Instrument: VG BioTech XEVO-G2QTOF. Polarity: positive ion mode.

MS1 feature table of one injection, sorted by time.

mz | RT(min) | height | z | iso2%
142.961 | 13.83 | 5.3e2 | - | -
161.971 | 13.83 | 4.8e2 | - | -
156.967 | 13.84 | 4.6e2 | - | -
241.884 | 13.84 | 4.1e2 | - | -
182.986 | 13.84 | 5.6e2 | - | -
184.987 | 13.85 | 5.2e2 | - | -
139.964 | 13.85 | 4.9e2 | - | -
184.984 | 13.86 | 4.8e2 | - | -
136.953 | 13.86 | 4.6e2 | - | -
159.961 | 13.86 | 3.3e2 | - | -
136.957 | 13.86 | 4.3e2 | - | -
142.960 | 13.88 | 6.7e2 | - | -
139.963 | 13.88 | 6.4e2 | - | -
164.949 | 13.88 | 3.3e2 | - | -
182.966 | 13.89 | 3.4e2 | - | -
262.858 | 13.89 | 3.4e2 | - | -
136.953 | 13.90 | 4.9e2 | - | -
154.966 | 13.91 | 3.7e2 | - | -
136.950 | 13.94 | 3.6e2 | - | -
145.956 | 13.94 | 4.5e2 | - | -
163.964 | 13.94 | 3.2e2 | - | -
136.953 | 13.94 | 4.2e2 | - | -
164.946 | 13.94 | 4.1e2 | - | -
182.983 | 13.95 | 4.0e2 | - | -
156.967 | 13.95 | 3.7e2 | - | -
142.959 | 13.95 | 4.6e2 | - | -
145.955 | 13.96 | 5.5e2 | - | -
161.969 | 13.96 | 3.6e2 | - | -
136.954 | 13.98 | 3.9e2 | - | -
161.971 | 13.98 | 4.9e2 | - | -
263.868 | 13.98 | 3.4e2 | - | -
241.886 | 13.99 | 3.2e2 | - | -
139.962 | 14.00 | 4.4e2 | - | -
146.938 | 14.00 | 5.7e2 | - | -
96.962 | 14.04 | 5.4e2 | - | -
164.948 | 14.04 | 4.3e2 | - | -
156.967 | 14.04 | 3.4e2 | - | -
184.985 | 14.04 | 4.1e2 | - | -
145.958 | 14.05 | 3.4e2 | - | -
133.951 | 14.05 | 3.3e2 | - | -
182.989 | 14.06 | 3.3e2 | - | -
156.964 | 14.07 | 3.6e2 | - | -
241.885 | 14.07 | 3.2e2 | - | -
136.953 | 14.07 | 4.6e2 | - | -
182.964 | 14.08 | 4.2e2 | - | -
114.973 | 14.09 | 3.3e2 | - | -
182.985 | 14.10 | 4.8e2 | - | -
139.966 | 14.11 | 3.8e2 | - | -
136.954 | 14.11 | 3.7e2 | - | -
97.970 | 14.12 | 5.4e2 | - | -
241.887 | 14.12 | 3.4e2 | - | -
184.985 | 14.14 | 4.6e2 | - | -
156.967 | 14.18 | 4.5e2 | - | -
146.938 | 14.19 | 4.9e2 | - | -
161.972 | 14.19 | 3.4e2 | - | -
145.956 | 14.19 | 5.2e2 | - | -
241.883 | 14.20 | 3.2e2 | - | -
107.952 | 14.22 | 6.1e2 | - | -
161.971 | 14.22 | 4.9e2 | - | -
140.997 | 14.22 | 3.8e2 | - | -
184.987 | 14.23 | 4.5e2 | - | -
139.967 | 14.24 | 3.8e2 | - | -
182.989 | 14.25 | 3.4e2 | - | -
182.985 | 14.26 | 5.4e2 | - | -
142.963 | 14.26 | 4.8e2 | - | -
161.970 | 14.27 | 3.7e2 | - | -
97.970 | 14.27 | 4.7e2 | - | -
184.987 | 14.27 | 4.3e2 | - | -
96.961 | 14.27 | 4.1e2 | - | -
136.954 | 14.28 | 4.3e2 | - | -
154.968 | 14.31 | 3.5e2 | - | -
96.960 | 14.31 | 3.4e2 | - | -
159.972 | 14.32 | 5.4e2 | - | -
142.961 | 14.32 | 4.5e2 | - | -
96.962 | 14.33 | 4.7e2 | - | -
142.964 | 14.33 | 4.3e2 | - | -
145.956 | 14.33 | 5.0e2 | - | -
159.968 | 14.35 | 7.4e2 | - | -
107.951 | 14.37 | 5.8e2 | - | -
146.940 | 14.37 | 3.3e2 | - | -
161.971 | 14.38 | 4.0e2 | - | -
146.937 | 14.39 | 4.9e2 | - | -
136.954 | 14.39 | 3.8e2 | 1 | -
182.964 | 14.40 | 3.3e2 | - | -
145.955 | 14.41 | 4.1e2 | - | -
142.962 | 14.41 | 3.9e2 | - | -
158.004 | 14.41 | 3.2e2 | - | -
156.967 | 14.42 | 3.6e2 | - | -
96.961 | 14.42 | 5.4e2 | - | -
161.970 | 14.43 | 3.8e2 | - | -
146.939 | 14.43 | 3.5e2 | - | -
159.969 | 14.44 | 7.5e2 | - | -
241.884 | 14.44 | 3.6e2 | - | -
171.149 | 14.47 | 3.6e2 | - | -
142.962 | 14.49 | 5.2e2 | - | -
182.987 | 14.49 | 5.3e2 | - | -
156.968 | 14.49 | 3.7e2 | - | -
145.956 | 14.51 | 5.4e2 | - | -
161.970 | 14.51 | 4.4e2 | - | -
159.961 | 14.51 | 3.6e2 | - | -
182.983 | 14.51 | 4.7e2 | - | -
154.968 | 14.52 | 3.6e2 | - | -
146.940 | 14.53 | 3.3e2 | - | -
96.963 | 14.56 | 5.9e2 | - | -
159.963 | 14.56 | 4.3e2 | - | -
182.963 | 14.56 | 4.2e2 | - | -
139.965 | 14.58 | 7.0e2 | - | -
96.962 | 14.59 | 5.6e2 | - | -
184.987 | 14.59 | 4.5e2 | - | -
142.961 | 14.59 | 7.3e2 | - | -
107.952 | 14.60 | 4.3e2 | - | -
171.152 | 14.61 | 3.9e2 | - | -
159.971 | 14.61 | 5.4e2 | - | -
145.954 | 14.61 | 4.3e2 | - | -
161.971 | 14.61 | 3.7e2 | - | -
156.967 | 14.61 | 3.9e2 | - | -
117.932 | 14.65 | 3.6e2 | - | -
96.959 | 14.66 | 4.1e2 | - | -
145.956 | 14.66 | 5.0e2 | - | -
139.965 | 14.66 | 6.7e2 | 1 | -
145.959 | 14.66 | 3.5e2 | - | -
241.886 | 14.67 | 5.0e2 | - | -
96.962 | 14.69 | 6.7e2 | - | -
156.970 | 14.72 | 3.8e2 | - | -
182.987 | 14.72 | 4.9e2 | - | -
182.966 | 14.72 | 3.5e2 | - | -
159.971 | 14.72 | 5.4e2 | - | -
184.986 | 14.73 | 4.7e2 | - | -
145.933 | 14.73 | 3.5e2 | - | -
142.957 | 14.76 | 3.5e2 | - | -
107.951 | 14.77 | 5.0e2 | - | -
182.986 | 14.78 | 4.9e2 | - | -
161.970 | 14.78 | 5.0e2 | - | -
184.987 | 14.79 | 4.3e2 | - | -
156.968 | 14.79 | 3.4e2 | - | -
140.998 | 14.80 | 4.1e2 | - | -
241.883 | 14.80 | 3.6e2 | - | -
142.959 | 14.81 | 3.2e2 | - | -
142.962 | 14.84 | 6.6e2 | - | -
182.964 | 14.84 | 3.8e2 | - | -
96.962 | 14.84 | 5.2e2 | - | -
145.956 | 14.85 | 4.4e2 | - | -
182.986 | 14.88 | 5.4e2 | - | -
241.884 | 14.88 | 4.3e2 | - | -
184.987 | 14.89 | 5.6e2 | - | -
145.957 | 14.89 | 3.6e2 | - | -
146.937 | 14.90 | 3.4e2 | - | -
182.986 | 14.93 | 4.8e2 | - | -
158.004 | 14.96 | 4.0e2 | - | -
163.939 | 14.96 | 6.1e2 | - | -
156.968 | 14.97 | 3.2e2 | - | -
